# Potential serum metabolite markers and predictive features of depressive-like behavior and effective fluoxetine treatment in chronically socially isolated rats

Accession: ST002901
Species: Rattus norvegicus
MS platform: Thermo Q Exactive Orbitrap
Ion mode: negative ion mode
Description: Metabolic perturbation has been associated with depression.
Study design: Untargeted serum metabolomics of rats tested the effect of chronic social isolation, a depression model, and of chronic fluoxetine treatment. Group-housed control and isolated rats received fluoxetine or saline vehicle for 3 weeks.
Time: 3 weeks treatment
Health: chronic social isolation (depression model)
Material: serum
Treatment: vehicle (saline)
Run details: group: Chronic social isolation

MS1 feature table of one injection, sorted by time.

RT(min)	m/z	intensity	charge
5.34	234.008	5.3e4	-
5.34	201.054	3.4e4	-
5.34	421.135	3.1e4	-
5.34	263.077	2.5e4	-
5.34	232.984	2.3e4	-
5.34	372.177	2.3e4	-
5.34	162.979	2.0e4	-
5.34	89.043	1.9e4	-
5.34	323.060	1.7e4	-
5.34	507.222	1.4e4	-
5.34	343.140	1.1e4	-
5.34	158.019	7.5e3	-
5.39	277.002	4.5e5	1
5.39	197.046	5.7e4	-
5.39	92.929	4.5e4	-
5.39	456.072	3.7e4	-
5.39	94.926	3.6e4	-
5.39	205.036	2.9e4	-
5.39	337.039	2.9e4	-
5.39	121.945	2.4e4	-
5.39	165.078	2.0e4	-
5.39	144.961	1.3e4	-
5.39	182.023	1.0e4	-
5.39	286.039	9.0e3	-
5.45	431.142	8.4e4	-
5.45	521.072	7.3e4	-
5.45	293.110	3.3e4	-
5.45	291.098	2.9e4	-
5.45	352.060	1.2e4	-
5.45	168.837	9.7e3	-
5.50	230.115	3.5e5	1
5.50	111.021	3.0e5	-
5.50	331.078	2.3e5	1
5.50	363.104	1.9e5	1
5.50	472.066	1.8e5	1
5.50	152.036	1.3e5	-
5.50	359.073	1.1e5	-
5.50	140.037	1.1e5	-
5.50	523.108	1.1e5	-
5.50	160.843	7.8e4	-
5.50	404.966	7.3e4	-
5.50	148.042	4.3e4	-
5.50	197.007	4.0e4	-
5.50	280.950	3.9e4	-
5.50	525.105	3.6e4	-
5.50	341.080	3.3e4	-
5.50	408.960	3.1e4	-
5.50	307.969	2.9e4	-
5.50	82.030	2.8e4	-
5.50	372.105	2.8e4	-
5.50	365.066	2.7e4	-
5.50	206.050	2.7e4	-
5.50	69.761	2.3e4	-
5.50	187.110	2.2e4	-
5.50	468.973	2.2e4	-
5.50	480.126	2.1e4	-
5.50	569.254	2.1e4	-
5.50	555.238	1.7e4	-
5.50	129.977	1.4e4	-
5.50	221.031	1.0e4	-
5.50	299.889	9.9e3	-
5.56	349.089	5.6e5	1
5.56	110.026	2.7e5	-
5.56	487.132	2.2e5	-
5.56	375.130	1.5e5	1
5.56	200.057	1.5e5	-
5.56	244.060	8.6e4	-
5.56	162.840	8.3e4	-
5.56	406.963	8.2e4	-
5.56	122.026	7.9e4	-
5.56	474.184	6.3e4	1
5.56	367.045	6.0e4	-
5.56	244.029	5.6e4	-
5.56	505.077	5.6e4	-
5.56	357.055	4.5e4	-
5.56	371.005	4.5e4	-
5.56	311.050	4.4e4	-
5.56	297.956	3.9e4	-
5.56	373.002	3.6e4	-
5.56	124.042	3.3e4	-
5.56	401.084	3.0e4	-
5.56	60.767	2.9e4	-
5.56	280.036	2.8e4	-
5.56	471.119	2.7e4	-
5.56	391.099	2.6e4	-
5.56	513.136	2.3e4	-
5.56	153.032	2.2e4	-
5.56	509.217	2.0e4	-
5.56	170.834	2.0e4	-
5.56	402.115	1.9e4	-
5.56	154.016	1.7e4	-
5.56	111.010	1.6e4	-
5.56	325.096	1.3e4	-
5.56	406.147	1.2e4	-
5.56	172.831	1.0e4	-
5.62	230.997	4.1e5	1
5.62	261.007	2.8e5	1
5.62	424.103	1.1e5	-
5.62	475.066	9.7e4	-
5.62	71.014	8.9e4	-
5.62	536.209	7.9e4	-
5.62	583.255	7.2e4	1
5.62	240.010	5.6e4	-
5.62	159.034	4.3e4	-
5.62	485.978	4.1e4	-
5.62	152.999	3.8e4	-
5.62	240.008	3.2e4	-
5.62	123.972	3.2e4	-
5.62	758.355	3.2e4	-
5.62	79.957	2.6e4	-
5.62	159.067	2.5e4	-
5.62	525.270	2.4e4	-
5.62	141.869	1.8e4	-
5.62	274.950	1.6e4	-
5.62	191.011	1.5e4	-
5.62	187.098	1.4e4	-
5.62	156.006	1.2e4	-
5.62	125.874	1.1e4	-
5.62	383.081	9.4e3	-
5.62	144.993	8.5e3	-
5.67	180.034	5.3e5	1
5.67	173.010	2.1e5	1
5.67	134.896	1.7e5	-
5.67	481.001	1.4e5	-
5.67	66.010	1.3e5	-
5.67	246.992	9.1e4	-
5.67	83.025	9.0e4	-
5.67	269.067	8.0e4	-
5.67	472.001	4.9e4	-
5.67	502.983	4.4e4	-
5.67	188.987	4.4e4	-
5.67	324.974	3.8e4	-
5.67	60.000	2.5e4	-
5.67	132.901	1.2e4	-
5.67	165.031	1.2e4	-
5.67	141.925	1.2e4	-
5.67	178.978	1.0e4	-
5.73	533.144	9.4e4	-
5.73	158.047	8.7e4	-
5.73	470.348	6.6e4	-
5.73	755.290	5.7e4	-
5.73	85.030	3.3e4	-
5.73	438.011	2.1e4	-
5.78	231.099	1.5e5	-
5.78	236.971	1.0e5	-
5.78	89.003	6.4e4	-
5.78	189.041	5.9e4	-
5.78	567.129	5.7e4	-
5.78	159.031	3.8e4	-
5.78	294.094	9.7e3	-
5.84	232.976	3.5e5	-
5.84	173.058	3.0e5	1
5.84	208.062	8.3e4	-
5.84	282.135	6.8e4	-
5.84	155.047	6.4e4	-
5.84	206.083	6.3e4	-
5.84	468.333	5.0e4	-
5.84	619.272	4.8e4	-
5.84	362.101	4.6e4	-
5.84	311.077	4.0e4	-
5.84	109.031	3.2e4	-
5.84	186.093	2.2e4	-
5.84	303.054	2.1e4	-
5.84	276.018	1.9e4	-
5.84	144.083	1.6e4	-
5.84	432.151	1.6e4	-
5.84	164.073	1.5e4	-
5.84	327.108	1.1e4	-
5.84	127.041	9.3e3	-
5.84	212.042	8.1e3	-
5.89	92.035	3.4e5	-
5.89	389.120	1.4e5	1
5.89	444.333	8.5e4	-
5.89	336.152	8.3e4	-
5.89	502.157	6.9e4	1
5.89	255.233	4.1e4	-
5.89	399.148	2.7e4	-
5.89	204.071	2.6e4	-
5.89	233.048	2.0e4	-
5.89	364.017	1.3e4	-
5.89	144.104	1.1e4	-
5.95	251.086	9.6e4	-
5.95	287.062	4.1e4	-
5.95	230.013	2.8e4	-
5.95	688.302	2.6e4	-
5.95	747.519	2.4e4	1
5.95	745.503	1.9e4	-
5.95	773.535	1.8e4	-
5.95	98.026	1.2e4	-
5.95	362.073	9.4e3	-
5.95	129.937	8.8e3	-
5.95	82.946	8.6e3	-
6.00	188.036	2.9e5	-
6.00	144.047	2.5e5	-
6.00	351.057	8.9e4	-
6.00	204.052	8.5e4	-
6.00	730.360	7.8e4	-
6.00	89.047	7.0e4	-
6.00	137.037	5.6e4	-
6.00	805.417	4.9e4	1
